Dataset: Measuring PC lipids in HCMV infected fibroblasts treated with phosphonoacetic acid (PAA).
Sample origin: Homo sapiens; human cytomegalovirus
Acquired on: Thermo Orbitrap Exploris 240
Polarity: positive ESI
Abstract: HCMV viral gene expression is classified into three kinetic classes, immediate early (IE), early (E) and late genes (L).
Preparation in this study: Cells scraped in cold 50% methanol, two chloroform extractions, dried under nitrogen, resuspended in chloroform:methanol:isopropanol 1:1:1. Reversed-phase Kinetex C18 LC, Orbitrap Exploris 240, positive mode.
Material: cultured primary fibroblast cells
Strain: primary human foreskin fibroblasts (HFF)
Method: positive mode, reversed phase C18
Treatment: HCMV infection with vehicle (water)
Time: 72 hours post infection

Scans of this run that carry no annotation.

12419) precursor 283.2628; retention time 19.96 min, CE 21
[89.0597]=12
[133.0857]=8
[283.2629]=100

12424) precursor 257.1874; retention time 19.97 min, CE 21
[52.0673]=1
[54.0581]=1
[55.0539]=1
[56.9769]=1
[83.0568]=1
[153.0149]=1
[186.9045]=1
[195.0123]=3
[196.0048]=1
[257.1876]=100

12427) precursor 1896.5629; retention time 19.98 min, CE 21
[206.9431]=44
[287.0318]=44
[347.7293]=43
[384.5761]=42
[435.2520]=40
[544.8837]=44
[1000.4890]=40
[1271.5316]=100
[1611.5388]=44

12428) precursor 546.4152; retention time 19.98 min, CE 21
[89.1176]=49
[136.0646]=48
[156.1383]=100
[272.1488]=50

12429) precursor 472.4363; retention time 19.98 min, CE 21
[68.0780]=42
[102.1278]=100
[192.7782]=41

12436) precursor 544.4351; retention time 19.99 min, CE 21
[74.8984]=62
[107.8808]=66
[153.8449]=69
[161.8235]=67
[164.1117]=62
[227.0835]=100
[356.1519]=71

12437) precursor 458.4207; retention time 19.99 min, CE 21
[88.1122]=100
[206.0628]=63
[296.7288]=62
[390.7989]=72

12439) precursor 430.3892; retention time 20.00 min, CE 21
[60.0809]=15
[64.9775]=17
[69.9177]=5
[98.9841]=7
[106.9671]=6
[158.9641]=100
[228.9012]=5
[317.9558]=5
[360.0277]=7
[430.3906]=10

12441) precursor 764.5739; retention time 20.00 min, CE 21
[102.1276]=100
[764.5737]=36

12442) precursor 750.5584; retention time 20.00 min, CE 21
[88.1120]=100
[750.5583]=56

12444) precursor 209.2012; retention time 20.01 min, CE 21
[149.0233]=4
[209.2010]=100

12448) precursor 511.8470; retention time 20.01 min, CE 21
[89.0597]=62
[92.0642]=51
[111.9500]=53
[133.0863]=100
[149.8700]=56
[211.0354]=59
[252.9339]=52
[260.0045]=53
[397.0331]=52
[411.3678]=58

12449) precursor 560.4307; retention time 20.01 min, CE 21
[66.9344]=49
[67.9481]=57
[88.1121]=54
[93.0270]=62
[166.2084]=63
[170.1539]=100
[206.0366]=61
[253.1124]=56
[394.6960]=59

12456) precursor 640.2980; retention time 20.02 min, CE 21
[102.1276]=100
[103.1312]=19
[170.9034]=15
[175.1080]=14
[197.8230]=14
[295.7162]=14
[566.5686]=15

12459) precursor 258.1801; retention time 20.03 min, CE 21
[117.0828]=3
[196.0046]=7
[250.8246]=3
[258.1787]=100

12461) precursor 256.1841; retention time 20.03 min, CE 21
[125.1075]=1
[194.0093]=4
[256.1841]=100

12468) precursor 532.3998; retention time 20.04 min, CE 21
[107.0715]=20
[142.1227]=100
[179.8905]=22
[209.8984]=19
[253.8422]=22
[261.3007]=21
[297.9645]=20
[322.8338]=21
[395.4613]=21
[403.9803]=20

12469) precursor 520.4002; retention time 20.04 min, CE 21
[91.8796]=96
[194.9114]=93
[274.2445]=89
[422.5144]=100
[509.3563]=91

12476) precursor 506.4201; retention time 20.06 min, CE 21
[55.9798]=60
[88.1122]=60
[102.1276]=100
[116.1071]=96
[333.1220]=62
[482.9796]=60

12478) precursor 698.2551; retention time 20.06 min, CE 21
[79.1078]=14
[84.0791]=15
[221.0844]=35
[225.0422]=18
[239.0951]=25
[252.0950]=15
[548.5048]=13
[615.2792]=16
[690.2319]=13
[698.2542]=100

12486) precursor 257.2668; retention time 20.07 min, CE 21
[57.9455]=1
[68.8875]=1
[130.9822]=1
[168.9729]=1
[195.0126]=3
[196.0054]=2
[257.2669]=100

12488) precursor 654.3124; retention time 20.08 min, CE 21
[88.1120]=100
[139.8910]=12
[158.9647]=22
[234.7320]=15
[240.7256]=15
[388.2096]=15
[433.8871]=13
[434.9957]=15
[466.7202]=16
[524.5961]=15

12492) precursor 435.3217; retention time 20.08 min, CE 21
[292.3052]=35
[364.0141]=35
[407.9133]=41
[435.3249]=100

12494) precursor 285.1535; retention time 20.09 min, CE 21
[116.9660]=48
[133.8483]=10
[139.9140]=9
[159.0132]=68
[201.0599]=52
[241.0915]=30
[243.1073]=89
[271.9467]=9
[275.7554]=9
[285.1542]=100

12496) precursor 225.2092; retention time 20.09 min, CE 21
[88.1121]=13
[100.1121]=88
[102.1276]=100
[143.1184]=11

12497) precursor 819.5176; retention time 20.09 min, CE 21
[103.9007]=44
[156.1749]=100
[224.1691]=46
[251.7982]=45
[259.0787]=42
[386.1841]=43
[463.9347]=43
[467.9079]=41
[481.4780]=43
[585.0390]=46

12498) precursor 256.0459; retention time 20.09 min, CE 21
[125.1073]=7
[194.0093]=62
[256.0460]=100

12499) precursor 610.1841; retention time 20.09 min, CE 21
[76.9515]=11
[87.1104]=12
[122.0435]=12
[239.0940]=15
[285.0105]=18
[300.0611]=12
[355.0696]=100
[364.0304]=12
[537.5375]=14
[610.1823]=92

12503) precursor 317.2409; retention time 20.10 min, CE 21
[102.1277]=100
[125.8946]=9
[148.0640]=10
[188.1999]=8

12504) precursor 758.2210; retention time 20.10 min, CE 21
[149.0449]=8
[281.0516]=13
[299.0616]=29
[341.0181]=9
[355.0708]=9
[359.0284]=14
[415.0360]=11
[429.0893]=10
[503.1068]=11
[758.2220]=100

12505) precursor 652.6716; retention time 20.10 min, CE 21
[68.9896]=7
[88.1121]=100
[154.0390]=8
[392.2808]=7
[417.7702]=7
[465.2869]=7
[565.5630]=14
[625.0737]=8
[632.3318]=7
[652.6719]=33

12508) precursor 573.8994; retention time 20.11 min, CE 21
[61.2007]=77
[64.4638]=92
[73.8073]=74
[90.5085]=86
[102.6475]=79
[120.6935]=84
[122.8461]=100
[217.1813]=81
[484.1921]=88

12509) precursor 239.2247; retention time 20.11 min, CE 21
[89.0599]=10
[102.1276]=100
[133.0860]=8
[180.9183]=8

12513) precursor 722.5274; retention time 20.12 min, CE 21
[117.9526]=2
[472.7831]=3
[492.0746]=3
[495.2649]=9
[551.3282]=21
[601.2178]=3
[607.3887]=26
[663.4518]=31
[722.5265]=100

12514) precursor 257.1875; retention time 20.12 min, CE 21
[59.9404]=1
[116.1395]=1
[130.9815]=1
[186.2030]=1
[195.0123]=3
[196.0051]=1
[257.1875]=100

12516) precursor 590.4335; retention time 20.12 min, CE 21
[102.1277]=100
[103.0350]=11
[123.9724]=11
[191.1106]=13
[192.2204]=11
[272.7944]=13
[330.8456]=15
[497.9774]=12
[590.4319]=25

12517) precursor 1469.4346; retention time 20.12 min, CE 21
[160.1200]=58
[202.0898]=100
[296.8668]=53
[670.0345]=47
[726.7048]=48
[894.8487]=55
[969.8011]=56
[1080.2083]=53

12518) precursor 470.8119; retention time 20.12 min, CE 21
[80.0948]=79
[111.8931]=61
[117.8366]=63
[325.1846]=67
[413.2683]=100

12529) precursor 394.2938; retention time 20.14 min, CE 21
[73.9869]=19
[83.0325]=22
[85.9817]=19
[152.8383]=20
[167.8755]=18
[188.9737]=23
[203.0854]=100
[279.1651]=20
[309.7659]=25

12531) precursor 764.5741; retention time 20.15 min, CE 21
[102.1277]=100
[764.5740]=36

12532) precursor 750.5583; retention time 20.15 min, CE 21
[88.1120]=100
[750.5583]=58

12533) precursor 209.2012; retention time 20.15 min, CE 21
[149.0232]=4
[167.0337]=1
[209.2010]=100

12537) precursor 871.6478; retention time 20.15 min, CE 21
[209.2012]=100
[265.0950]=9
[266.8058]=10
[409.4311]=9
[498.9722]=10
[769.6240]=9
[838.1265]=11

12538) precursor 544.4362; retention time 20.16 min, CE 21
[224.0191]=57
[227.0832]=100
[299.8518]=52
[311.8109]=50
[321.3493]=45
[344.8920]=47

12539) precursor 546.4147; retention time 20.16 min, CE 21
[62.9123]=29
[118.8414]=24
[126.9107]=27
[156.1384]=100
[241.1401]=26
[321.8656]=26
[389.6504]=27
[466.9867]=27
[507.3954]=28
[513.5840]=26

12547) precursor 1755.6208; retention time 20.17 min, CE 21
[162.7741]=53
[234.8114]=57
[288.3341]=55
[350.5656]=55
[396.3363]=59
[548.9570]=51
[649.6090]=52
[956.6360]=53
[1094.6517]=54
[1572.9336]=100

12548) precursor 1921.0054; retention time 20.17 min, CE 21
[155.7394]=74
[210.2758]=80
[228.1210]=79
[249.8751]=82
[428.3569]=85
[682.9628]=85
[784.7741]=82
[886.3779]=88
[1042.4888]=100
[1480.3223]=83

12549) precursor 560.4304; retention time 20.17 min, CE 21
[80.0775]=39
[170.1541]=100
[257.1562]=43
[451.7860]=48
[470.9416]=44
[500.3887]=54

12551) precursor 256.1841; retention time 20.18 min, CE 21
[88.0756]=1
[125.1071]=1
[194.0094]=4
[207.1851]=1
[256.1841]=100

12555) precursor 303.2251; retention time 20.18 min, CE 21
[88.1121]=10
[102.1276]=100
[104.9053]=8

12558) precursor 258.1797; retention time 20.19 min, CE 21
[53.0740]=3
[69.0714]=4
[71.9383]=3
[97.0032]=3
[145.0073]=4
[196.0053]=10
[252.1028]=3
[258.1789]=100

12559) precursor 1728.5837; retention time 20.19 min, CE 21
[247.6356]=79
[327.1512]=91
[344.5094]=81
[361.4393]=83
[1024.5935]=100

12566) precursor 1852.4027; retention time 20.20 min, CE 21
[239.0989]=78
[593.1478]=76
[857.3186]=100
[991.1152]=89
[1252.4359]=84
[1365.8929]=81
[1394.8876]=81
[1464.4805]=81
[1476.3977]=84
[1788.2102]=79

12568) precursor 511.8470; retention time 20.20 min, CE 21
[108.0628]=52
[110.8974]=50
[275.0497]=50
[295.3287]=47
[327.2014]=100
[406.7911]=70
[408.9786]=54

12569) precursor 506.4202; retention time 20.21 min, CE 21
[54.9412]=61
[116.1071]=100
[116.1431]=61
[268.0807]=64
[391.0603]=57
[466.1433]=63

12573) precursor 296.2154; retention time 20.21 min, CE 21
[90.9766]=1
[125.1072]=22
[207.1854]=44
[296.2152]=100

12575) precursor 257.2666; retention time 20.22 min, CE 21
[88.0758]=1
[92.8908]=1
[110.8958]=1
[173.0288]=1
[194.0095]=1
[195.0124]=2
[196.0049]=2
[257.2668]=100

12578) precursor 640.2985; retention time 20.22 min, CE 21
[99.1322]=16
[101.1339]=14
[102.1276]=100
[103.1311]=17
[144.9318]=13
[249.7803]=13
[264.0547]=16
[274.7216]=14
[361.8856]=14
[446.5113]=14

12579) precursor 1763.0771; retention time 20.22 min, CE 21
[192.1699]=100
[421.6084]=82
[500.5868]=93
[644.8397]=93
[718.6911]=88
[1702.8195]=94

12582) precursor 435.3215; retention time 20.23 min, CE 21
[57.8526]=29
[63.2340]=38
[67.4591]=29
[91.6588]=28
[105.4683]=31
[112.2972]=31
[126.6167]=31
[127.6011]=29
[433.4429]=31
[435.3248]=100
